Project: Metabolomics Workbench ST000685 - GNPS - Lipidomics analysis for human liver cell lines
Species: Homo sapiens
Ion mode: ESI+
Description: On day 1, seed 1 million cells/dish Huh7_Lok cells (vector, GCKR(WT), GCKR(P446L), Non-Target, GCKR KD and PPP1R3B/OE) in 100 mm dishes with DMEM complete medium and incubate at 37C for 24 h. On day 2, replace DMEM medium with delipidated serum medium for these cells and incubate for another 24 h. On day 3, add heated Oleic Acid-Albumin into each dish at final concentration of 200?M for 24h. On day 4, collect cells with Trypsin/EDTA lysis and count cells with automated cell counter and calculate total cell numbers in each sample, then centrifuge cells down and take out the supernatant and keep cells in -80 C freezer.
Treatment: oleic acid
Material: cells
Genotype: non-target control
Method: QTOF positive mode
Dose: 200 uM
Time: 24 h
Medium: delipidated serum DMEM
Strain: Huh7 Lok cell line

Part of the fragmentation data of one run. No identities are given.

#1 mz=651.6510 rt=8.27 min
large (over 20%): [651.6517]
small (up to 20%): [59.0620	310.3143	339.2898	353.3031	591.3751	593.5962	629.5692	633.6281]

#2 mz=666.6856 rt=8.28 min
large (over 20%): [631.5566	666.6835]
small (up to 20%): [74.0985	102.1273	283.2643	309.2786	311.2953	315.2789	339.2887	340.2923	341.2959	365.3077	366.3082	367.2843	367.3114	393.3290	395.3161	565.5656	575.5015	593.5986	629.5465	630.5508	649.5686]

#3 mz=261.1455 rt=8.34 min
large (over 20%): [98.9747	99.9787	139.9998	141.0039	201.0606]
small (up to 20%): [54.9849	56.9673	62.9868	116.9846	140.9583	141.0408	158.9972	159.0302	159.0506	159.9061	159.9994	160.0355	163.1137	177.0053	177.0475	178.0467	198.9921	200.0596	200.9329	201.0940	243.1360	243.2108]

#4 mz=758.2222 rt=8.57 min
large (over 20%): [758.2234]
small (up to 20%): [147.0646	149.0441	184.0720	207.0313	221.0831	225.0422	239.0934	266.9994	281.0506	295.1028	299.0611	326.9641	341.0173	355.0694	359.0286	415.0357	429.0885	475.0022	503.1076	741.1966	755.7664]

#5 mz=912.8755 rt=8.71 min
large (over 20%): [522.5970	912.8765]
small (up to 20%): [827.6379]

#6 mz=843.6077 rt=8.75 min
large (over 20%): [184.0722	843.6161]
small (up to 20%): [124.9986	545.3785	702.6503	713.5458	741.6720	783.5073	783.5828	783.6044	785.5882	825.7092	840.9074]

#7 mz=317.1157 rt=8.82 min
large (over 20%): [256.9655	317.1138]
small (up to 20%): [80.9458	98.9763	196.9165	196.9536	214.9550	238.8711	257.2462	274.9749	275.9384	287.0229	292.9844	299.1605	299.2714]

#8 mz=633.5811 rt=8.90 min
large (over 20%): [264.2688	265.2718	615.6268]
small (up to 20%): [252.2672	253.2716	282.2787	283.2829	355.4120	368.3877	369.3912	603.6234	631.5779]

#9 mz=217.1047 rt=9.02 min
large (over 20%): [98.9749	217.1044]
small (up to 20%): [54.9877	74.9322	91.0580	111.0423	115.9556	135.0030	155.0664	157.0152	157.0410	157.0605	173.0869]

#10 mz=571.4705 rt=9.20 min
large (over 20%): [571.4716]
small (up to 20%): [121.0989	135.1152	147.1223	173.1338	215.1809	233.1903	289.2105	339.2896	413.2679	553.4709]

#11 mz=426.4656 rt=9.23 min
large (over 20%): [426.4659]
small (up to 20%): [55.0562	57.0729	67.0568	119.0851	121.0994	124.1243	160.1185	185.1149	203.1820	254.2840	255.2969	256.3016	272.2938	284.2411	355.8738	382.4394	408.3733	409.2785]

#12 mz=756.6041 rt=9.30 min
large (over 20%): [696.5862	756.6071]
small (up to 20%): [337.2402	355.2511	397.2942	416.3095	636.5402	644.5277	714.5973]

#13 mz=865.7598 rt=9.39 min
large (over 20%): [865.7635]
small (up to 20%): [339.2849	340.2904	341.2843	509.4677	527.4938	547.4764	548.4612	549.4883	550.4876	552.6052	566.4794	566.4995	577.5164	577.5330	578.5153	578.5516	591.5009	592.5036	603.5322	604.5348	780.5277	787.5718	805.5823	805.6199	830.7114	847.7572	848.7296]

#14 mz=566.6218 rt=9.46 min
large (over 20%): [566.6216]
small (up to 20%): [254.2821	281.2958	282.2789	282.3130	283.2811	296.3309	299.3042	300.3103	309.3257	310.3108	310.3356	311.3130	324.3603	327.3361	328.3373	352.3926	520.5773	548.5649	548.6126	549.5711	564.7708	564.8122]

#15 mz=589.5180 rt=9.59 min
large (over 20%): [578.6611	589.5195]
small (up to 20%): [326.3807]

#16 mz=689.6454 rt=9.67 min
large (over 20%): [689.6423]
small (up to 20%): [123.1164	615.6005	629.2885	629.9932	647.5457	657.6660	671.6650	687.4368]

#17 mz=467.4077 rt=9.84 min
large (over 20%): [467.4077]
small (up to 20%): [57.0760	67.0563	71.0865	81.0759	83.0840	85.0999	109.1025	155.1423	165.1606	301.3228	407.2574	465.8994]

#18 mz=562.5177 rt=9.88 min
large (over 20%): [562.5198]
small (up to 20%): [309.2791	339.2927	528.8902	545.3107]

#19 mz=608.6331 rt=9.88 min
large (over 20%): [590.6205	608.6376]
small (up to 20%): [121.1042	266.2824	322.3460	324.3582	352.3947	439.1984	486.8913	562.6278	573.5858	573.6095	590.6740	591.3496	591.6021]

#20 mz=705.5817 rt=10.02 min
large (over 20%): [705.5795]
small (up to 20%): [184.0731	435.2414	509.5855	525.8965	525.9138	543.8973	579.3539	627.8509	645.6785	687.7040]

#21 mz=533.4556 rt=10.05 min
large (over 20%): [508.5817	533.4571]
small (up to 20%): [256.2995	284.3302	339.2886	508.4567]

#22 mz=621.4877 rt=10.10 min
large (over 20%): [608.6694	621.4850]
small (up to 20%): [81.0691	121.0996	171.1153	282.3145	296.3303	300.3280	311.2573	338.3774	352.3956	356.3851	385.2724	526.8851	590.6591	606.7172]

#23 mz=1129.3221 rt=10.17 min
large (over 20%): [1129.3167]
small (up to 20%): [221.0837	265.2511	281.0492	295.1040	299.0601	311.2586	339.2894	341.0185	342.0194	355.0693	356.0675	429.0879	430.0889	503.1075	504.1093	521.4597	547.4725	549.4873	573.4872	575.5038	577.1302	601.5198	603.5334	851.7097	901.7266	1069.8420	1112.2913]

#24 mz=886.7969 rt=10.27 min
large (over 20%): [587.5026	886.7839]
small (up to 20%): [265.2525	339.2916	535.4706	561.4886	562.4920	563.5020	565.5110	573.4901	575.5041	577.5155	586.4915	589.5180	591.5361	599.5037	601.5190	603.5356	604.6069	608.6675	615.5344	616.5375	617.5380	627.5293	629.5518	851.7477	868.8504	869.7601]

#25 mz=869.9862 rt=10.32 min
large (over 20%): [523.4708	549.4870	577.5189	587.5040	851.7441]
small (up to 20%): [265.2496	551.4966	563.4984	589.5159	601.5228	603.5255	615.5364	627.5339	866.8892	866.9645]

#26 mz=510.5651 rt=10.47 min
large (over 20%): [272.2959	510.5620]
small (up to 20%): [57.0723	71.0889	282.3159	300.3269	338.3781	340.3949	356.3907	466.5334	508.9248]

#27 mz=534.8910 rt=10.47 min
large (over 20%): [282.3146	284.3318]
small (up to 20%): [95.0827	264.2633	419.2339]

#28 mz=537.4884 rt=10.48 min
large (over 20%): [284.3308	285.3344	535.8915]

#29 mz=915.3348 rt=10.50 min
large (over 20%): [603.5344	604.5368	610.8736	611.8806	612.8850	615.5342	616.5382	915.3337]
small (up to 20%): [339.2911	589.5181	590.5225	592.5381	601.5145	602.5191	609.5417	609.8710	613.8907	617.5530	618.5530	627.5333	628.5383	629.5500	630.5515	633.5442	633.6383	880.7785	898.7945]

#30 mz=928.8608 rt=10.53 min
large (over 20%): [603.5338	604.5374	605.5399	627.5342	628.5380	629.5412	911.7977]
small (up to 20%): [205.1942	206.1976	265.2520	266.2558	271.2418	272.2451	273.2488	289.2523	290.2558	291.2593	339.2893	340.2930	341.2956	577.5117	602.5219	630.5539	631.5569	893.7872	925.8288]

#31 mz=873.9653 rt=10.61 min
large (over 20%): [575.5035	576.5119	577.5169	591.5380	603.5381	604.5382]
small (up to 20%): [153.1278	211.2036	265.2540	266.2617	339.2882	529.5087	549.4944	563.4990	573.4744	574.4926	592.5433	602.5463	603.5762	629.5558	786.6002	813.8209	841.8406	855.8680]

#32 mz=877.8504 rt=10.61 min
large (over 20%): [577.5192	578.5222	603.5349	604.5390]
small (up to 20%): [265.2524	576.5064	606.5534	860.7793]

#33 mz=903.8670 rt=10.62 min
large (over 20%): [603.5328	604.5370	886.7946]
small (up to 20%): [265.2520	266.2560	339.2893	340.2930	578.5225	602.5957	603.9814	604.1653	604.9844	605.5538	605.7648	606.1376	606.5272	630.5541	900.9109]

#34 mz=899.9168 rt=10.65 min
large (over 20%): [576.5119	601.5196	603.5360	617.5444	885.7916]
small (up to 20%): [135.1150	247.2427	265.2532	289.2559	290.2560	339.2899	529.4997	573.4879	573.5161	575.5027	577.5217	591.5323	592.5381	600.5026	604.5469	628.5284	629.5612	645.5505	867.7783	881.7964	882.7563	885.8215	899.9059]

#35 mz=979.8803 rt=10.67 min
large (over 20%): [628.5378	632.5684	655.5657	656.5688	679.5647	680.5681	962.8250]
small (up to 20%): [205.1926	271.2411	289.2509	339.2880	340.2916	391.3185	603.5323	604.5372	605.5469	606.5509	627.5347	629.5475	630.5510	631.5628	651.5305	652.5385	654.5518	658.5841	678.5532	944.8132	976.6993]

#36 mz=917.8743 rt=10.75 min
large (over 20%): [603.5358	604.5383	617.5507	618.5547]
small (up to 20%): [589.5191	590.5228	591.5351	592.5388	606.5527	613.8950	615.5345	616.5403	620.5693	629.5511	630.5543	631.5676	632.5700	644.5686	900.8118	914.8752]

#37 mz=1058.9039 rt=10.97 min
large (over 20%): [987.8398	1058.9132]
small (up to 20%): [603.5435	627.5339	631.5741	649.5194	653.5563	655.5706	681.5811	685.6163	705.5956	707.6000	709.6111	711.6248	713.6456	733.6221	735.6257	759.6282	759.6862	998.7952	998.8308	1041.8889]

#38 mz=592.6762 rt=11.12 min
large (over 20%): [592.6750]
small (up to 20%): [284.3309	340.3942	590.7743]

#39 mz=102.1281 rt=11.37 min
large (over 20%): [58.0674	60.0472	60.0834	102.1289]
small (up to 20%): [53.0061	57.0724	61.0662	72.0818	74.0978]

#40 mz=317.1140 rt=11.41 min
large (over 20%): [317.1149]
small (up to 20%): [80.9451	93.0742	256.9632	274.9771	299.1600]

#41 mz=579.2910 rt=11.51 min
large (over 20%): [301.1408]
small (up to 20%): [253.2519	579.2911]

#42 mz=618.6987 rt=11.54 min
large (over 20%): [312.3595	618.6920]
small (up to 20%): [71.0855	340.3937]
